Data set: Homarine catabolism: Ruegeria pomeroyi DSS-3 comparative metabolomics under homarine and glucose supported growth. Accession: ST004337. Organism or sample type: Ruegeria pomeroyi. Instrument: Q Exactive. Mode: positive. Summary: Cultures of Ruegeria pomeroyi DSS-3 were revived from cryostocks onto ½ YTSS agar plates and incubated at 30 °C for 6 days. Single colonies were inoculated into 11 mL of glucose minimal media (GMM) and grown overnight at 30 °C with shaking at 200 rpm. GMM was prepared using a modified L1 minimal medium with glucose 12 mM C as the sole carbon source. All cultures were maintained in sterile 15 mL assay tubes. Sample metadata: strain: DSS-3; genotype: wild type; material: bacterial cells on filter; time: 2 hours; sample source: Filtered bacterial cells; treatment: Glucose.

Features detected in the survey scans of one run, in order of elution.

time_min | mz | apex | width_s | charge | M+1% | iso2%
2.97 | 145.097 | 5.1e4 | 4 | - | - | -
2.97 | 156.077 | 5.0e4 | 5 | - | - | -
2.97 | 169.108 | 4.9e4 | 8 | - | - | -
2.97 | 154.097 | 4.9e4 | 4 | - | - | -
2.97 | 87.092 | 4.8e4 | 7 | - | - | -
2.97 | 69.045 | 4.6e4 | 24 | - | - | -
2.97 | 89.035 | 4.3e4 | 73 | - | - | -
2.97 | 168.096 | 3.6e4 | 22 | - | - | -
2.97 | 144.077 | 2.7e4 | 10 | - | - | -
2.97 | 166.098 | 2.6e4 | 11 | - | - | -
2.97 | 168.113 | 2.5e4 | 10 | - | - | -
2.97 | 132.077 | 2.4e4 | 10 | - | - | -
2.97 | 100.087 | 2.4e4 | 24 | - | - | -
2.97 | 129.102 | 2.3e4 | 7 | - | - | -
2.97 | 169.072 | 2.0e4 | 9 | - | - | -
3.00 | 133.064 | 2.3e4 | 16 | - | - | -
3.02 | 95.025 | 1.4e5 | 11 | - | - | -
3.03 | 236.073 | 4.8e4 | 19 | - | - | -
3.03 | 191.013 | 2.6e4 | 18 | - | - | -
3.05 | 305.107 | 2.1e4 | 11 | - | - | -
3.08 | 175.039 | 1.4e5 | 17 | 1 | 9 | -
3.08 | 153.057 | 3.1e4 | 12 | - | - | -
3.08 | 424.363 | 1.8e4 | 30 | - | - | -
3.08 | 275.104 | 1.7e4 | 19 | - | - | -
3.10 | 86.061 | 1.8e5 | 54 | - | - | -
3.10 | 397.270 | 2.0e4 | 28 | - | - | -
3.10 | 332.162 | 1.7e4 | 61 | - | - | -
3.11 | 131.075 | 9.4e4 | 14 | - | - | -
3.11 | 216.066 | 8.1e4 | 16 | - | - | -
3.11 | 144.066 | 4.3e4 | 114 | - | - | -
3.15 | 139.050 | 3.6e4 | 22 | - | - | -
3.15 | 342.202 | 2.7e4 | 25 | - | - | -
3.15 | 80.949 | 1.9e4 | 44 | - | - | -
3.15 | 188.032 | 1.8e4 | 32 | - | - | -
3.21 | 257.063 | 1.8e4 | 27 | - | - | -
3.22 | 85.077 | 1.0e5 | 5 | - | - | -
3.22 | 135.055 | 1.8e4 | 19 | - | - | -
3.24 | 124.087 | 1.7e5 | 4 | - | - | -
3.24 | 137.082 | 1.4e5 | 6 | - | - | -
3.24 | 122.072 | 1.3e5 | 4 | - | - | -
3.24 | 128.082 | 1.1e5 | 4 | - | - | -
3.24 | 117.066 | 1.0e5 | 4 | - | - | -
3.24 | 151.097 | 1.0e5 | 4 | - | - | -
3.24 | 154.097 | 1.0e5 | 4 | - | - | -
3.24 | 136.087 | 9.3e4 | 6 | - | - | -
3.24 | 139.098 | 7.4e4 | 7 | - | - | -
3.24 | 89.072 | 7.3e4 | 4 | - | - | -
3.24 | 115.087 | 6.4e4 | 4 | - | - | -
3.24 | 156.077 | 5.8e4 | 4 | - | - | -
3.24 | 142.098 | 5.6e4 | 8 | - | - | -
3.24 | 87.092 | 5.6e4 | 4 | - | - | -
3.24 | 126.103 | 5.3e4 | 4 | - | - | -
3.24 | 152.082 | 4.7e4 | 5 | - | - | -
3.24 | 153.077 | 4.4e4 | 5 | - | - | -
3.24 | 142.061 | 3.8e4 | 5 | - | - | -
3.24 | 108.057 | 3.3e4 | 3 | - | - | -
3.24 | 148.087 | 3.2e4 | 7 | - | - | -
3.24 | 103.051 | 3.0e4 | 5 | - | - | -
3.24 | 157.097 | 2.7e4 | 7 | - | - | -
3.24 | 132.077 | 2.6e4 | 8 | - | - | -
3.24 | 202.108 | 2.0e4 | 3 | - | - | -
3.24 | 204.123 | 1.6e4 | 46 | - | - | -
3.27 | 154.080 | 1.9e4 | 10 | - | - | -
3.30 | 127.074 | 4.4e4 | 5 | - | - | -
3.34 | 133.063 | 2.3e4 | 10 | - | - | -
3.34 | 167.154 | 1.7e4 | 131 | - | - | -
3.35 | 139.050 | 4.0e4 | 5 | - | - | -
3.35 | 94.046 | 1.9e4 | 26 | - | - | -
3.37 | 124.087 | 1.5e5 | 4 | - | - | -
3.37 | 126.066 | 1.4e5 | 9 | - | - | -
3.37 | 102.067 | 1.4e5 | 4 | - | - | -
3.37 | 122.071 | 1.3e5 | 4 | - | - | -
3.37 | 151.097 | 1.1e5 | 4 | - | - | -
3.37 | 85.077 | 1.1e5 | 4 | - | - | -
3.37 | 117.066 | 1.1e5 | 4 | - | - | -
3.37 | 89.072 | 1.0e5 | 4 | - | - | -
3.37 | 154.098 | 9.5e4 | 4 | - | - | -
3.37 | 84.056 | 9.4e4 | 4 | - | - | -
3.37 | 136.087 | 8.8e4 | 5 | - | - | -
3.37 | 128.082 | 7.9e4 | 4 | - | - | -
3.37 | 116.082 | 7.6e4 | 7 | - | - | -
3.37 | 139.098 | 7.3e4 | 9 | - | - | -
3.37 | 156.077 | 7.1e4 | 5 | - | - | -
3.37 | 152.082 | 7.1e4 | 5 | - | - | -
3.37 | 167.093 | 6.9e4 | 9 | - | - | -
3.37 | 169.108 | 6.8e4 | 7 | - | - | -
3.37 | 100.051 | 6.4e4 | 4 | - | - | -
3.37 | 115.087 | 6.2e4 | 4 | - | - | -
3.37 | 170.092 | 6.0e4 | 8 | - | - | -
3.37 | 126.103 | 5.8e4 | 5 | - | - | -
3.37 | 131.082 | 5.7e4 | 7 | - | - | -
3.37 | 142.098 | 4.9e4 | 9 | - | - | -
3.37 | 108.056 | 4.5e4 | 7 | - | - | -
3.37 | 195.088 | 4.3e4 | 7 | - | - | -
3.37 | 150.103 | 3.9e4 | 6 | - | - | -
3.37 | 143.082 | 3.7e4 | 4 | - | - | -
3.37 | 169.072 | 3.2e4 | 7 | - | - | -
3.37 | 139.087 | 2.8e4 | 4 | - | - | -
3.37 | 150.078 | 2.1e4 | 26 | - | - | -
3.37 | 154.061 | 1.8e4 | 8 | - | - | -
3.37 | 174.185 | 1.7e4 | 17 | - | - | -
3.40 | 69.045 | 3.6e4 | 34 | - | - | -
3.40 | 300.169 | 1.7e4 | 11 | - | - | -
3.41 | 112.062 | 5.5e4 | 18 | - | - | -
3.41 | 84.081 | 2.3e4 | 18 | - | - | -
3.41 | 144.081 | 1.7e4 | 27 | - | - | -
3.43 | 96.056 | 3.8e4 | 13 | - | - | -
3.43 | 121.040 | 3.2e4 | 50 | - | - | -
3.43 | 79.042 | 1.6e4 | 16 | - | - | -
3.45 | 120.056 | 2.4e4 | 22 | - | - | -
3.45 | 97.051 | 1.6e4 | 9 | - | - | -
3.46 | 170.078 | 4.9e4 | 15 | - | - | -
3.46 | 212.074 | 2.4e4 | 15 | - | - | -
3.48 | 91.051 | 8.6e4 | 22 | - | - | -
3.48 | 285.200 | 1.7e4 | 68 | - | - | -
3.51 | 133.064 | 2.6e4 | 17 | - | - | -
3.51 | 124.103 | 1.6e4 | 187 | - | - | -
3.53 | 95.025 | 1.7e5 | 101 | - | - | -
3.53 | 152.068 | 4.6e4 | 19 | - | - | -
3.54 | 168.066 | 3.8e4 | 25 | - | - | -
3.54 | 97.084 | 2.4e4 | 26 | - | - | -
3.54 | 78.956 | 1.8e4 | 70 | - | - | -
3.57 | 125.079 | 3.0e4 | 18 | - | - | -
3.59 | 153.066 | 6.0e4 | 19 | - | - | -
3.59 | 150.055 | 2.2e4 | 11 | - | - | -
3.60 | 272.124 | 3.2e4 | 31 | - | - | -
3.60 | 170.100 | 3.0e4 | 36 | - | - | -
3.64 | 172.091 | 1.4e5 | 16 | - | - | -
3.64 | 154.080 | 7.5e4 | 17 | - | - | -
3.65 | 134.060 | 5.7e4 | 17 | - | - | -
3.67 | 231.985 | 4.3e4 | 21 | - | - | -
3.68 | 252.109 | 7.1e4 | 34 | 1 | 11 | -
3.68 | 173.100 | 3.9e4 | 17 | - | - | -
3.68 | 125.043 | 2.8e4 | 34 | - | - | -
3.70 | 141.066 | 8.5e4 | 21 | - | - | -
3.75 | 224.164 | 2.1e4 | 175 | - | - | -
3.76 | 140.082 | 1.7e5 | 4 | - | - | -
3.76 | 97.077 | 1.6e5 | 4 | - | - | -
3.76 | 122.072 | 8.3e4 | 10 | - | - | -
3.76 | 137.082 | 7.7e4 | 6 | - | - | -
3.76 | 154.098 | 5.3e4 | 5 | - | - | -
3.76 | 136.087 | 5.2e4 | 4 | - | - | -
3.76 | 128.082 | 5.0e4 | 4 | - | - | -
3.76 | 145.097 | 4.9e4 | 4 | - | - | -
3.76 | 152.082 | 3.4e4 | 17 | - | - | -
3.76 | 156.077 | 3.2e4 | 8 | - | - | -
3.76 | 169.108 | 3.1e4 | 6 | - | - | -
3.76 | 142.098 | 2.7e4 | 8 | - | - | -
3.76 | 99.067 | 2.7e4 | 7 | - | - | -
3.76 | 144.077 | 2.6e4 | 5 | - | - | -
3.76 | 166.098 | 2.4e4 | 15 | - | - | -
3.76 | 116.082 | 2.1e4 | 15 | - | - | -
3.76 | 150.103 | 2.0e4 | 12 | - | - | -
3.76 | 143.082 | 1.9e4 | 31 | - | - | -
3.76 | 100.087 | 1.9e4 | 14 | - | - | -
3.79 | 209.102 | 2.7e4 | 17 | - | - | -
3.79 | 133.064 | 2.6e4 | 20 | - | - | -
3.79 | 262.144 | 1.7e4 | 75 | - | - | -
3.81 | 306.181 | 2.0e4 | 28 | - | - | -
3.82 | 188.032 | 1.6e4 | 69 | - | - | -
3.84 | 116.071 | 8.4e4 | 28 | - | - | -
3.90 | 191.070 | 1.9e4 | 5 | - | - | -
3.92 | 276.108 | 4.5e4 | 29 | - | - | -
3.92 | 179.126 | 3.5e4 | 164 | - | - | -
3.95 | 137.046 | 1.9e4 | 33 | - | - | -
3.97 | 123.117 | 1.7e4 | 76 | - | - | -
3.98 | 225.196 | 1.6e4 | 127 | - | - | -
4.00 | 218.073 | 2.3e4 | 20 | - | - | -
4.01 | 256.263 | 4.2e4 | 191 | - | - | -
4.01 | 275.117 | 1.8e4 | 6 | - | - | -
4.03 | 137.082 | 2.4e4 | 17 | - | - | -
4.05 | 198.128 | 3.6e4 | 184 | - | - | -
4.05 | 120.056 | 1.7e4 | 14 | - | - | -
4.05 | 184.133 | 1.6e4 | 21 | - | - | -
4.06 | 194.067 | 1.7e5 | 24 | 1 | 8 | -
4.08 | 86.061 | 1.7e5 | 16 | - | - | -
4.08 | 148.095 | 2.2e4 | 57 | - | - | -
4.08 | 258.279 | 2.1e4 | 99 | - | - | -
4.08 | 216.049 | 1.7e4 | 25 | - | - | -
4.09 | 150.113 | 6.6e4 | 9 | - | - | -
4.09 | 84.058 | 2.7e4 | 118 | - | - | -
4.09 | 84.081 | 1.6e4 | 22 | - | - | -
4.11 | 121.089 | 1.8e4 | 94 | - | - | -
4.11 | 350.326 | 1.6e4 | 45 | - | - | -
4.13 | 161.129 | 8.5e4 | 8 | - | - | -
4.13 | 125.082 | 6.4e4 | 31 | - | - | -
4.13 | 132.078 | 5.6e4 | 8 | - | - | -
4.13 | 126.103 | 4.0e4 | 5 | - | - | -
4.13 | 135.067 | 2.6e4 | 9 | - | - | -
4.13 | 334.311 | 2.3e4 | 39 | - | - | -
4.14 | 180.121 | 1.4e5 | 9 | - | - | -
4.14 | 144.175 | 1.3e5 | 11 | 1 | 16 | -
4.14 | 228.232 | 4.6e4 | 101 | 1 | 23 | -
4.14 | 244.264 | 4.1e4 | 31 | - | - | -
4.14 | 132.045 | 3.9e4 | 9 | - | - | -
4.14 | 150.088 | 3.6e4 | 8 | - | - | -
4.14 | 136.106 | 2.7e4 | 8 | - | - | -
4.14 | 127.050 | 2.2e4 | 21 | - | - | -
4.14 | 371.327 | 1.9e4 | 134 | - | - | -
4.14 | 98.097 | 1.6e4 | 59 | - | - | -
